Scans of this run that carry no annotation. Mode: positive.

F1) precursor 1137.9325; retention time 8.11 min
<mz>469.1863 431.1892 349.2214 323.1324 322.1579 321.1538 309.1180 307.1388 289.1269 271.1182 257.1019 253.1062 189.1487 171.1378</mz>
<I>15 27 37 79 15 100 16 57 28 80 23 40 20 33</I>

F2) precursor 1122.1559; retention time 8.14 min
<mz>467.2111 453.1952 431.1898 322.1566 321.1893 321.1544 307.1381 293.1231 289.1285 271.1169 257.1010 253.1067 239.0918 189.1497</mz>
<I>14 15 16 23 14 100 35 14 21 69 19 27 19 13</I>

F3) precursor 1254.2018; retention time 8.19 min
<mz>467.2098 453.1955 439.1794 431.1898 417.1745 349.2205 322.1573 321.1900 321.1541 307.1379 289.1284 271.1175 257.1008 253.1078</mz>
<I>12 25 19 11 13 14 21 20 100 29 13 48 12 13</I>

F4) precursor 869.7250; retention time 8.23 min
<mz>853.3760 852.3740 851.3707 833.3653 732.3434 731.3386 665.2938 612.2631 594.2521 576.2419 456.2090 454.1950 258.1234 210.0865</mz>
<I>21 61 100 17 28 71 16 24 41 17 20 16 16 15</I>

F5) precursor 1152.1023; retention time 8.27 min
<mz>483.2054 349.2215 337.1479 324.1366 323.1334 322.1566 321.1538 307.1381 289.1272 271.1168 253.1059 189.1478 171.1379 161.0810</mz>
<I>11 29 12 9 53 17 100 10 10 31 10 11 28 8</I>

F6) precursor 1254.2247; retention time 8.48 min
<mz>467.2092 453.1952 439.1785 431.1903 349.2220 322.1568 321.1532 308.1424 307.1379 293.1226 289.1259 271.1171 257.1020 253.1066</mz>
<I>32 36 53 23 65 25 100 22 97 33 40 97 30 45</I>

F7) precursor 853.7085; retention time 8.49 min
<mz>837.3845 836.3779 835.3768 818.3654 817.3629 650.2971 649.2977 596.2695 579.2600 578.2592 438.2008 420.1919 258.1230 247.1104</mz>
<I>20 92 100 19 22 14 22 21 15 38 17 15 19 23</I>

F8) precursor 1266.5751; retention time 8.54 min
<mz>467.2098 453.1950 439.1798 431.1896 417.1758 349.2210 337.1480 321.1536 307.1382 289.1278 272.1218 271.1168 253.1067 239.0912</mz>
<I>37 32 43 34 21 49 46 100 67 29 19 87 34 17</I>

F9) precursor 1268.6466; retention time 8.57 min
<mz>481.2607 481.2263 467.2101 431.1905 322.1570 321.1901 321.1538 307.1376 303.1426 289.1280 272.1203 271.1167 257.1018 253.1065</mz>
<I>6 8 14 15 15 28 100 25 7 15 8 49 6 14</I>

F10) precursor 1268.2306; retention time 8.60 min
<mz>1151.5776 853.3841 627.2808 481.2264 467.2113 431.1905 322.1551 321.1902 321.1544 307.1377 289.1273 271.1168 257.1003 253.1063</mz>
<I>8 8 8 10 13 10 19 32 100 23 12 41 10 16</I>

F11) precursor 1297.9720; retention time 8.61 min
<mz>467.2117 431.1890 350.2249 349.2213 322.1574 321.1540 307.1380 289.1277 272.1207 271.1174 257.1006 253.1070 189.1488 171.1385</mz>
<I>11 15 11 41 21 100 25 14 8 41 7 14 13 13</I>

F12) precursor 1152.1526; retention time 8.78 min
<mz>431.1891 349.2212 338.1517 337.1485 322.1572 321.1538 307.1377 289.1286 287.1118 271.1174 257.1016 253.1064 189.1483 171.1382</mz>
<I>18 42 13 64 22 100 44 20 25 77 16 34 23 41</I>

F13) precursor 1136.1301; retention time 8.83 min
<mz>467.2114 431.1900 349.2220 322.1574 321.1544 307.1387 289.1277 281.1749 272.1208 271.1175 257.1021 253.1066 189.1486 171.1385</mz>
<I>6 8 32 14 100 23 16 7 8 46 6 13 14 19</I>

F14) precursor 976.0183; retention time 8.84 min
<mz>467.2101 350.2248 349.2206 322.1576 321.1542 307.1387 289.1274 281.1736 272.1194 271.1176 253.1063 239.0909 189.1490 171.1382</mz>
<I>11 10 31 20 100 40 22 17 15 48 26 12 10 33</I>

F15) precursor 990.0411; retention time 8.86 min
<mz>467.2093 431.1902 350.2231 349.2210 322.1580 321.1537 307.1381 303.1417 289.1276 272.1199 271.1175 253.1057 189.1474 171.1373</mz>
<I>10 10 11 34 18 100 11 6 14 6 31 10 8 21</I>

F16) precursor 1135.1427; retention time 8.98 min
<mz>431.1893 349.2218 322.1592 321.1536 307.1384 303.1432 289.1248 281.1741 271.1174 257.1030 253.1076 187.1324 171.1390 161.0806</mz>
<I>16 22 12 100 23 12 16 13 51 13 24 11 21 11</I>

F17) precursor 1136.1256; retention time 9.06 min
<mz>1121.5593 467.2103 449.2052 431.1882 349.2213 322.1560 321.1536 307.1380 289.1276 271.1175 257.1021 253.1077 189.1483 171.1378</mz>
<I>13 19 14 22 34 23 100 55 19 65 14 39 34 43</I>

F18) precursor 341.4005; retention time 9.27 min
<mz>325.1978 324.1950 268.2047 256.1329 240.1018 218.1013 217.0976 210.1263 202.0862 201.0739 200.0710 196.1131 188.0705 158.0603</mz>
<I>21 98 16 15 19 12 100 24 33 12 83 39 40 11</I>

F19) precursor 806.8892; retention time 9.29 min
<mz>466.3154 449.3044 448.3044 430.2954 320.2302 319.2260 302.2184 301.2157 269.1939 268.1905 217.0987 211.1331 199.1328 181.1223</mz>
<I>15 7 10 12 6 22 7 21 14 100 6 11 8 18</I>

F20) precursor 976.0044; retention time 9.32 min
<mz>431.1903 349.2209 322.1575 321.1539 307.1377 289.1275 281.1750 272.1207 271.1172 257.1010 253.1067 245.1005 189.1476 171.1382</mz>
<I>13 40 21 100 37 25 19 14 78 15 29 12 18 25</I>

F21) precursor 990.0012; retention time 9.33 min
<mz>349.2209 323.1578 322.1568 321.1539 303.1424 289.1259 281.1754 271.1169 259.1174 190.1553 189.1490 172.1422 171.1389 161.0790</mz>
<I>20 9 18 100 8 11 11 34 6 8 26 6 48 5</I>

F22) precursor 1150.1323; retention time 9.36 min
<mz>481.2253 350.2243 349.2216 322.1569 321.1544 307.1378 303.1430 289.1287 281.1745 271.1171 253.1061 189.1485 171.1380 161.0810</mz>
<I>4 5 26 13 100 3 4 4 5 21 4 9 15 3</I>

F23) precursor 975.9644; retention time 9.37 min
<mz>431.1881 349.2216 322.1556 321.1533 307.1404 303.1427 289.1273 272.1216 271.1172 253.1060 245.1017 190.1509 189.1483 171.1376</mz>
<I>13 25 19 100 26 11 18 13 53 39 9 9 16 18</I>

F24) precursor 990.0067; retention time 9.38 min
<mz>350.2262 349.2210 322.1568 321.1538 289.1275 281.1753 271.1169 253.1060 227.0842 218.1080 189.1500 172.1414 171.1382 161.0821</mz>
<I>8 33 30 100 13 9 44 11 8 8 25 9 43 8</I>

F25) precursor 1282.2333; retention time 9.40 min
<mz>467.2101 463.2094 453.1942 350.2255 349.2206 322.1554 321.1541 307.1383 293.1238 275.1105 271.1159 257.1027 189.1488 171.1369</mz>
<I>9 10 9 12 47 21 100 10 10 13 27 9 18 12</I>

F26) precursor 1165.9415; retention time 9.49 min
<mz>943.5262 497.2212 349.2211 338.1510 337.1483 322.1571 321.1538 289.1296 281.1756 271.1174 189.1492 172.1413 171.1387 161.0818</mz>
<I>25 10 33 9 45 9 100 9 12 28 21 12 33 9</I>

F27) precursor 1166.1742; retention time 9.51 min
<mz>497.2215 481.2242 350.2245 349.2202 338.1527 337.1486 322.1567 321.1537 303.1449 289.1262 271.1163 189.1488 171.1376 161.0801</mz>
<I>8 7 11 41 12 57 13 100 6 7 21 18 29 8</I>

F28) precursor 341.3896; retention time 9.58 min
<mz>325.1986 324.1958 306.1843 282.1851 268.2055 217.0963 202.0869 200.0701 196.1118 182.0966 172.0765 170.0956 158.0600 156.0808</mz>
<I>25 100 4 9 13 10 6 17 8 7 6 4 10 6</I>

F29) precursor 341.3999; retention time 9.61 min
<mz>326.2022 325.1996 324.1952 282.1844 268.2047 266.1902 264.1731 217.0963 208.1130 202.0849 200.0702 196.1125 158.0615 156.0808</mz>
<I>5 20 100 7 10 5 6 11 9 7 21 7 9 9</I>

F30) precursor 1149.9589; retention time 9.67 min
<mz>399.1632 350.2245 349.2205 323.1553 322.1564 321.1541 307.1371 303.1439 289.1281 281.1755 271.1160 253.1084 189.1492 171.1387</mz>
<I>8 7 46 8 24 100 8 14 9 7 21 8 18 31</I>

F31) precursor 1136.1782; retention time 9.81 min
<mz>767.4572 431.1933 350.2245 349.2213 322.1566 321.1533 307.1376 289.1268 272.1207 271.1178 257.1009 253.1063 189.1470 171.1375</mz>
<I>10 11 12 35 16 100 22 32 13 55 10 18 16 14</I>

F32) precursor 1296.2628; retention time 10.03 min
<mz>467.2122 439.1795 431.1899 377.2527 322.1566 321.1540 307.1378 289.1283 275.1121 271.1172 257.1018 253.1069 217.1797 199.1689</mz>
<I>11 25 14 26 15 100 19 11 9 36 10 14 27 26</I>

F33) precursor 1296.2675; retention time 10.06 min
<mz>481.2247 467.2119 439.1792 431.1906 377.2523 322.1583 321.1537 307.1381 289.1279 271.1167 257.1031 253.1075 217.1794 199.1694</mz>
<I>10 17 20 9 25 16 100 20 13 32 9 9 20 26</I>

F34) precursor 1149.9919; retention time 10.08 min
<mz>453.1945 399.1624 377.2521 321.1543 308.1432 307.1377 289.1268 271.1169 257.1008 253.1056 245.1032 239.0895 217.1793 199.1691</mz>
<I>28 17 22 66 15 58 32 100 17 38 17 19 38 49</I>

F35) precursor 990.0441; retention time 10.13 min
<mz>974.6317 941.5124 349.2201 323.1594 322.1567 321.1536 303.1412 289.1280 281.1745 271.1172 253.1062 189.1491 171.1382 161.0821</mz>
<I>6 9 31 7 25 100 8 15 12 32 14 19 35 8</I>

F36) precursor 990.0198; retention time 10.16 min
<mz>481.2276 350.2260 349.2208 322.1567 321.1535 303.1464 289.1276 281.1746 272.1203 271.1164 189.1490 172.1420 171.1382 161.0811</mz>
<I>5 6 27 17 100 5 10 10 9 31 18 6 32 7</I>

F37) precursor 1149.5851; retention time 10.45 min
<mz>481.2251 350.2246 349.2215 322.1576 321.1536 303.1411 289.1259 285.1352 281.1730 271.1170 217.1080 189.1491 171.1381 161.0803</mz>
<I>6 11 47 16 100 6 11 6 7 27 5 15 32 6</I>

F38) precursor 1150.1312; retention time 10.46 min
<mz>509.2935 481.2269 350.2245 349.2216 322.1578 321.1541 303.1434 289.1280 281.1746 272.1206 271.1175 253.1073 189.1487 171.1384</mz>
<I>4 5 8 30 15 100 5 5 7 3 21 4 16 19</I>

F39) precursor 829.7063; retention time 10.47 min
<mz>481.2198 350.2236 349.2215 322.1572 321.1542 289.1295 281.1728 272.1224 271.1179 253.1063 190.1533 189.1494 171.1385 161.0809</mz>
<I>6 5 24 13 100 10 7 5 19 6 5 22 41 6</I>

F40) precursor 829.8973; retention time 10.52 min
<mz>350.2257 349.2212 322.1581 321.1536 303.1439 289.1287 281.1727 271.1169 257.1034 193.0875 189.1489 172.1409 171.1381 161.0821</mz>
<I>11 20 14 100 11 13 7 32 7 7 30 7 47 8</I>

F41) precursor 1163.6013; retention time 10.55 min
<mz>1150.5947 1149.5934 467.2117 377.2534 322.1569 321.1534 307.1394 289.1275 272.1206 271.1168 253.1065 217.1796 200.1730 199.1695</mz>
<I>12 14 11 21 18 100 11 29 17 32 15 25 14 37</I>

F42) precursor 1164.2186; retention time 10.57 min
<mz>467.2092 431.1911 378.2550 377.2522 322.1581 321.1536 307.1383 289.1279 272.1195 271.1170 253.1066 218.1834 217.1798 199.1692</mz>
<I>13 13 13 19 23 100 26 22 12 56 17 10 41 55</I>

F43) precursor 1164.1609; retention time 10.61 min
<mz>467.2106 431.1885 378.2542 377.2519 322.1571 321.1540 307.1380 289.1277 272.1208 271.1175 253.1067 218.1833 217.1795 199.1696</mz>
<I>9 11 8 25 12 100 23 19 9 47 16 8 33 51</I>

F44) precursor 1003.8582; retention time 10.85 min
<mz>426.4444 377.2523 321.1513 307.1368 290.1293 289.1289 271.1172 253.1089 245.1017 239.0923 218.1811 217.1800 200.1737 199.1687</mz>
<I>20 26 71 30 23 30 72 34 24 40 25 60 30 100</I>

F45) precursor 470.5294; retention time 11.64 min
<mz>449.3069 448.3048 341.2063 284.1703</mz>
<I>23 100 31 23</I>

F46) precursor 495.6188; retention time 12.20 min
<mz>275.1783 249.1643 237.1632 235.1473 233.1325 223.1485 222.1367 221.1312 209.1325 207.1160 195.1164 183.1172 181.1015 169.1001</mz>
<I>55 79 55 100 82 63 53 59 91 67 77 60 66 56</I>

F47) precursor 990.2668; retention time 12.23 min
<mz>497.3337 496.3275 495.3235 295.1684 293.1535 283.1675 247.1489 239.1785 235.1490 233.1323 225.1632 221.1315 209.1325 195.1156</mz>
<I>37 42 100 35 25 29 39 29 31 34 29 49 36 41</I>

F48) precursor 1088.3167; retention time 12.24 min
<mz>990.6511 989.6454 497.3323 496.3273 495.3240 309.1855 295.1692 269.1521 249.1622 247.1497 223.1483 221.1313 199.1465 183.1164</mz>
<I>32 35 14 45 100 20 13 12 18 18 16 18 12 12</I>

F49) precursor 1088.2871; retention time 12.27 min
<mz>991.6508 990.6471 989.6464 497.3323 496.3280 495.3241 361.2172 329.2271 309.1839 307.1703 295.1679 261.1606 237.1607 209.1329</mz>
<I>13 46 42 17 30 100 15 13 26 14 14 15 13 20</I>

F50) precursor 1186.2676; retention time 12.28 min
<mz>990.6496 989.6446 496.3269 495.3241 309.1826 307.1703 295.1693 263.1812 235.1472 225.1620 223.1467 217.1223 199.1489 197.1332</mz>
<I>21 19 43 100 14 9 14 9 10 10 9 10 9 9</I>

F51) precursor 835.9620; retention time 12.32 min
<mz>420.2996 419.2990 418.2931 331.7719 290.2197 289.2157 249.1860 156.1020 147.1175</mz>
<I>2 7 24 3 17 100 3 10 4</I>

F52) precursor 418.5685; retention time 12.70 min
<mz>290.2186 289.2158 271.2033 263.2018 243.2113 215.1813 195.1373 175.1488 173.1322 161.1576 161.1318 159.1176 157.1033 156.1028</mz>
<I>22 100 4 5 5 4 6 5 4 4 11 4 4 5</I>

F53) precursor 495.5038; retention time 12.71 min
<mz>287.1775 275.1791 273.1630 263.1803 249.1627 247.1482 235.1465 233.1321 223.1472 221.1326 209.1335 207.1161 195.1162 187.1469</mz>
<I>58 47 49 52 64 100 87 61 50 52 78 61 56 47</I>

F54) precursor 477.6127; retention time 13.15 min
<mz>461.2688 459.2682 455.2973 454.2914 451.7806 451.2829 449.3353 434.3157 433.3134 432.3104 305.2364 304.2340 303.2315 175.1483</mz>
<I>3 3 4 10 3 3 3 6 31 100 3 8 30 5</I>

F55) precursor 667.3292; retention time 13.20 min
<mz>600.3400 599.3361 471.2637 470.2580 452.2854 451.7847 451.2832 432.3120 387.2472 386.7470 342.1796 341.1787 304.2355 303.2323</mz>
<I>8 38 6 38 6 31 28 4 13 8 7 23 18 100</I>

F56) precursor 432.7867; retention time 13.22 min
<mz>305.2362 304.2352 303.2322 285.2209 263.2005 247.1703 195.1383 189.1637 187.1482 177.1265 175.1482 173.1326 156.1032 147.1178</mz>
<I>2 24 100 4 2 2 3 3 2 2 15 2 5 4</I>

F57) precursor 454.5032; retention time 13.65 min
<mz>340.2220 325.2128</mz>
<I>38 100</I>

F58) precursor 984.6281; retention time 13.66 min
<mz>553.3281 456.2984 455.2938 454.2916 433.3104 432.3078 304.2366 303.2314</mz>
<I>5 6 34 100 11 9 6 15</I>

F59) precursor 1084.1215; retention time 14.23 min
<mz>1080.7125 1079.7130 1078.7231 1014.0533 701.5320 700.5330 556.3375 555.3325 554.3304 553.3268 497.3275 496.3297 495.3241</mz>
<I>2 2 2 2 2 2 2 12 43 100 3 5 7</I>

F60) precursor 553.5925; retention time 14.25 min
<mz>536.3194 535.3141 495.3255 491.3223 400.2330</mz>
<I>27 100 25 25 25</I>

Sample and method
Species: Sorangium cellulosum
Mass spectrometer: maXis 4G
Medium: H medium
Extract: culture extract
Strain: So ce38
Method: SPL-MS2
Study: Sorangium cellulosum So ce38 and So ceGT47, various media, auto-MS2 and SPL-MS2
Tags: myxobacteria, Sorangium cellulosum, SPL-MS2
Accession: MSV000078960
